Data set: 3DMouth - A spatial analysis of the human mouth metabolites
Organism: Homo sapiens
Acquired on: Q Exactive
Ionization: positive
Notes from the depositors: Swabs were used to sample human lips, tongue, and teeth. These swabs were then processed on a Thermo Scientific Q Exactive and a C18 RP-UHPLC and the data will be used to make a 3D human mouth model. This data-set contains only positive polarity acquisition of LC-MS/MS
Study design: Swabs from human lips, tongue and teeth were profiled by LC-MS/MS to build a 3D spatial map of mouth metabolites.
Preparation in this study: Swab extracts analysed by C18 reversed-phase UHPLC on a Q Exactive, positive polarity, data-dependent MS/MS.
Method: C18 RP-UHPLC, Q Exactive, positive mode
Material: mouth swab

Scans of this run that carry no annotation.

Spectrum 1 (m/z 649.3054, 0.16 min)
**STRONG [>15%]** 155.0701,217.1071,173.0813,111.0456
**WEAK [<15%]** 649.3118,156.0751

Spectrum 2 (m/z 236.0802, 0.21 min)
**STRONG [>15%]** 213.9225,236.0803,155.0702,201.9228,183.9148,203.9382,231.9329,169.9329
**WEAK [<15%]** 163.0299,219.9368,214.9265,214.0892,185.9306,193.1001,173.0832,87.0456,229.0771,111.0454

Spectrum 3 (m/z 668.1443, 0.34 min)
**STRONG [>15%]** 543.1317,544.1353,201.9367,668.1371,112.0522,423.0795
**WEAK [<15%]** 85.0289,527.1696,145.0513,112.8973,545.1332,381.0721,548.0954,166.0999,127.0407,279.0432,219.0201,149.0725,201.0106,543.0544,243.0210,199.9926,261.0310

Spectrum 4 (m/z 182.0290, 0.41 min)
**STRONG [>15%]** 159.0129,136.0756,113.9638,130.9818
**WEAK [<15%]** 116.9663,165.0543,144.9973,123.0442,131.9740,160.0135,119.0492,156.9974,159.9690,147.0439,141.9585,161.0091

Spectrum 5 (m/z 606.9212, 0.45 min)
**STRONG [>15%]** 136.0617
**WEAK [<15%]** 164.0566,560.9117,152.0585,97.0300,137.0661

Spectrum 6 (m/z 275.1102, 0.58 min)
**STRONG [>15%]** 231.0875,253.8838,156.0490,172.9538,111.0451,87.0453,113.0019,86.0615

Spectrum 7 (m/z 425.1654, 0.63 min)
**STRONG [>15%]** 231.0850,217.0694
**WEAK [<15%]** 232.0883

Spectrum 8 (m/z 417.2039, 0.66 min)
**STRONG [>15%]** 192.0765,209.1031,155.0704,173.0831
**WEAK [<15%]** 217.1102,210.1265,111.0457,193.0823,193.0993,129.0558

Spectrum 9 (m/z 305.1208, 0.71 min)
**STRONG [>15%]** 305.1207
**WEAK [<15%]** 84.0454,217.1086,289.0452,136.0628,155.0712,261.0304,111.0457,263.9035,260.0259,147.1843,163.2107,173.0829,102.0926,83.9917,192.9090,86.0979

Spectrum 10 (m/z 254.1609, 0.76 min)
**STRONG [>15%]** 192.0765,209.1031
**WEAK [<15%]** 193.0807,149.0709,210.1061,89.0611

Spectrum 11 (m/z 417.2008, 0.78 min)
**STRONG [>15%]** 192.0765,209.1030,155.0721
**WEAK [<15%]** 193.0802,173.0811,289.0412,149.0729,217.1100,210.1100,111.0455,140.0697

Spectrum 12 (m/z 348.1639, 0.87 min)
**STRONG [>15%]** 140.0681
**WEAK [<15%]** 136.0617,141.0735

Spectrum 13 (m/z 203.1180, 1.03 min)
**STRONG [>15%]** 203.1208,188.0705,146.0600,111.0443,129.0547,101.0601,159.0916
**WEAK [<15%]** 83.0496,144.0826,84.9603,147.0650,139.9838,163.9425,85.0297,181.9530,118.0668,185.0732,99.0456,187.0876

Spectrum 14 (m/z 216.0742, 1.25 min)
**STRONG [>15%]** 155.0701,216.0742,173.0807,111.0443,194.9434,129.0547
**WEAK [<15%]** 83.0497,101.0601,199.0972,89.0602,127.0753,156.0735,193.9471

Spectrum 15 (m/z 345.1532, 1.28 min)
**STRONG [>15%]** 345.1518,155.0721,140.0697
**WEAK [<15%]** 173.0826,111.0451,309.8640,196.8283,119.0654

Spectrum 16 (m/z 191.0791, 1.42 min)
**STRONG [>15%]** 167.9768,139.9820,116.9663,149.0728,173.0807
**WEAK [<15%]** 168.9803,105.9632,101.0600,133.0650,155.0701,111.0443,107.9601,169.9762,154.9691,140.9848,83.0505,163.0299,121.0775,80.9463,84.9610,129.0564,117.9675

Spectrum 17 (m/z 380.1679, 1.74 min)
**STRONG [>15%]** 214.0604,189.1021,224.9693,87.0453,352.3486,128.0221,344.9563,89.0861,183.1335,83.0567,120.0810

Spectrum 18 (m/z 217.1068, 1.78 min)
**STRONG [>15%]** 155.0701,217.1099,173.0807,111.0442,194.9433,83.0496
**WEAK [<15%]** 129.0546,156.0734,101.0600,127.0753,199.0982,87.0454,85.0662

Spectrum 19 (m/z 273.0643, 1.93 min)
**STRONG [>15%]** 163.0276,273.0641,214.0585,181.0382,257.0640,119.0017,188.0792
**WEAK [<15%]** 231.0849,145.0170,137.0120,100.9913,123.1170,126.0915,164.0308,255.0534

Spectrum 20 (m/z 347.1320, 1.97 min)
**STRONG [>15%]** 347.1308
**WEAK [<15%]** 136.0634,303.1079,245.1017,275.1152,155.0707,187.0605,173.0822,90.9894,220.7846,127.1524

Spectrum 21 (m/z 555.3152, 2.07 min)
**STRONG [>15%]** 289.1518,290.1551,145.0735
**WEAK [<15%]** 189.0631

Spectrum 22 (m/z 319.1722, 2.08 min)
**STRONG [>15%]** 319.1721
**WEAK [<15%]** 303.0960

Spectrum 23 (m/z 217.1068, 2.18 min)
**STRONG [>15%]** 155.0701,217.1096,173.0807,111.0443,194.9434,129.0546,83.0496
**WEAK [<15%]** 101.0612,156.0758,89.0602,199.0962,174.0867,127.0753,195.0723,87.0446,112.0476

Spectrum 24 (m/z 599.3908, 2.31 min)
**STRONG [>15%]** 102.0917,599.3898,216.1230,123.1185
**WEAK [<15%]** 84.0814,298.2017,159.0674,385.2701,202.1103,302.2007,128.1087,103.0963,81.0713

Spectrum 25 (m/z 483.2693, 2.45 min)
**STRONG [>15%]** 167.0814,83.0860
**WEAK [<15%]** 149.0708,249.1593,168.0849

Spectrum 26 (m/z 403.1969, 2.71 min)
**STRONG [>15%]** 123.0933,149.0709,89.0602,103.0758
**WEAK [<15%]** 255.1340,297.1348,193.0972,133.0860,107.0718,124.0955,140.0681,219.0760,150.0749,167.0815,403.1996,108.0697,147.1012

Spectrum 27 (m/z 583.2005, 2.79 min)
**STRONG [>15%]** 303.0946,304.0979

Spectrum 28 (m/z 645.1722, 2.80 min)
**STRONG [>15%]** 365.0651,191.0225,163.0276,366.0683,383.0756,209.0330,181.0381
**WEAK [<15%]** 145.0169,119.0016,192.0259

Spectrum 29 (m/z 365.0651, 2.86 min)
**STRONG [>15%]** 191.0224,163.0276,365.0652,181.0381,209.0330,119.0017
**WEAK [<15%]** 145.0169,192.0260,84.9601,137.0120,100.9913,164.0310

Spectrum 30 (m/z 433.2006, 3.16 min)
**STRONG [>15%]** 155.0701,173.0807
**WEAK [<15%]** 111.0442,217.1068,156.0734,389.1799,83.0496,127.0754

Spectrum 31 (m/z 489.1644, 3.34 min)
**STRONG [>15%]** 251.0798,489.1639,273.0640,361.1164,163.0276
**WEAK [<15%]** 252.0831,291.0745,255.0532,362.1197,181.0381,145.0168,207.0538,274.0672,317.0902,103.0756

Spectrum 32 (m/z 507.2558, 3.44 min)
**STRONG [>15%]** 507.2564
**WEAK [<15%]** 506.2552

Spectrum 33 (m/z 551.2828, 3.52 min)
**STRONG [>15%]** 551.2827
**WEAK [<15%]** 550.2799

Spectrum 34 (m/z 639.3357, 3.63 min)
**STRONG [>15%]** 639.3347
**WEAK [<15%]** 331.1251

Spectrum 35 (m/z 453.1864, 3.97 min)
**STRONG [>15%]** 219.0762,155.0701,173.0808,217.1068,261.1328,111.0443
**WEAK [<15%]** 220.0795,237.0866,175.0501,453.1859,281.1129,156.0734,83.0497,435.1749,325.1390,263.1022

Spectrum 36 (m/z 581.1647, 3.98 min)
**STRONG [>15%]** 251.0798,361.1165,163.0276,273.0640,581.1662
**WEAK [<15%]** 362.1197,252.0831,155.0700,255.0535,181.0381,317.0900,207.0535,291.0747,145.0167,259.1073

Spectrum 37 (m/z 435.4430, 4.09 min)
**STRONG [>15%]** 155.0701,156.0734,157.0751,111.0442,173.0807
**WEAK [<15%]** 391.1854,200.2369,174.0840,83.0496,219.1119,217.1068,175.0856,218.1101,112.0476,127.0753

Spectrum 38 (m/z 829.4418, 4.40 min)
**STRONG [>15%]** 155.0701,173.0807,89.0601,217.1067,111.0442,133.0858
**WEAK [<15%]** 261.1328,389.1800,137.0595,156.0733,433.2062,83.0496,199.0963,477.2317,181.0856,127.0753,87.0445,129.0546,109.0650

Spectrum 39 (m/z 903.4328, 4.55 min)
**STRONG [>15%]** 155.0702,217.1069,259.1075,173.0808,193.0971,433.2067,111.0443,149.0709,365.1703
**WEAK [<15%]** 261.1330,649.3066,213.1022,156.0735,231.1125,83.0497,175.0866,303.1338,389.1803,129.0547,175.0504,260.1109,218.1102,434.2101,581.2702

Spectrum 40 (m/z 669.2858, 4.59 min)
**STRONG [>15%]** 155.0701,219.0762,217.1068,173.0807,111.0442,389.1800
**WEAK [<15%]** 261.1328,433.2064,156.0734,220.0793,281.1126,83.0496,237.0867,669.2832,89.0601,263.1021,218.1102,477.2328,129.0547,435.1745,325.1391,127.0754,199.0964,174.0841

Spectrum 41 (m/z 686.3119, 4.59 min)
**STRONG [>15%]** 155.0701,219.0762,217.1069,173.0808,669.2861,389.1799,261.1329,111.0443
**WEAK [<15%]** 433.2066,281.1128,670.2895,477.2325,237.0866,220.0794,435.1746,156.0735,263.1026,218.1103,83.0496,390.1834,325.1390,129.0546,199.0961,174.0839,651.2736,89.0601

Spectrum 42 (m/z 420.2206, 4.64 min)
**STRONG [>15%]** 155.0701,173.0807,156.0734,111.0443,174.0841,175.0856,157.0752,219.1119,218.1102,217.1068,347.1593,129.0546,112.0476,420.2196,83.0496,101.0600
**WEAK [<15%]** 130.0580,147.0650,346.1576,348.1623,220.1148,113.0493,176.0890,158.0779,127.0753,102.0633,229.1330,183.1013

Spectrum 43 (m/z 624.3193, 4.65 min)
**STRONG [>15%]** 155.0701,113.0599,225.0426,103.0757,217.1068,173.0807,433.2062,89.0602,111.0443,147.1014
**WEAK [<15%]** 261.1332,609.3102,226.0430,133.0859,389.1799,329.1591,227.0251,477.2332,434.2113,156.0734,251.0622,129.0562,199.0996,83.0496,175.0972,149.0730,218.1131,295.0886

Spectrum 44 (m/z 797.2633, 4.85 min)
**STRONG [>15%]** 361.1166,251.0799,471.1534,273.0640,362.1198
**WEAK [<15%]** 163.0276,155.0701,252.0831,317.0904,472.1567,255.0534,291.0748

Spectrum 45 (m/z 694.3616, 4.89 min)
**STRONG [>15%]** 155.0702,649.3062,217.1068,173.0808
**WEAK [<15%]** 111.0443,605.2802,650.3088,83.0497,389.1796,694.3624,156.0735

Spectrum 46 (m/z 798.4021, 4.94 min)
**STRONG [>15%]** 155.0701,173.0807,217.1068,111.0443,259.1074
**WEAK [<15%]** 156.0735,781.3845,83.0497,261.1333,433.2064,89.0602,389.1799,782.3870,193.0971,260.1107,231.1125,127.0755,303.1333,129.0546,199.0963

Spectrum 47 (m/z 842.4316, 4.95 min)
**STRONG [>15%]** 155.0701,173.0807,217.1068,111.0442
**WEAK [<15%]** 89.0601,156.0734,261.1328,433.2063,83.0497,825.4105,389.1801,137.0596,199.0963,133.0859,127.0754

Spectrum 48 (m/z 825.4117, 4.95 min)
**STRONG [>15%]** 155.0701,173.0807,217.1068,111.0443
**WEAK [<15%]** 89.0601,156.0734,83.0496,261.1328,127.0754,389.1801,433.2064,129.0546,137.0596,199.0963

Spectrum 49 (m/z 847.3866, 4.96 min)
**STRONG [>15%]** 847.3922,200.2371

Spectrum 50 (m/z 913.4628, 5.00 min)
**STRONG [>15%]** 155.0701,173.0808,217.1068,111.0443
**WEAK [<15%]** 89.0602,261.1328,156.0734,83.0497,137.0596,133.0860,389.1802,433.2061,199.0963,127.0755,129.0547

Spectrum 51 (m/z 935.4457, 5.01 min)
**STRONG [>15%]** 935.4445
**WEAK [<15%]** 155.0704,273.0646,251.0837
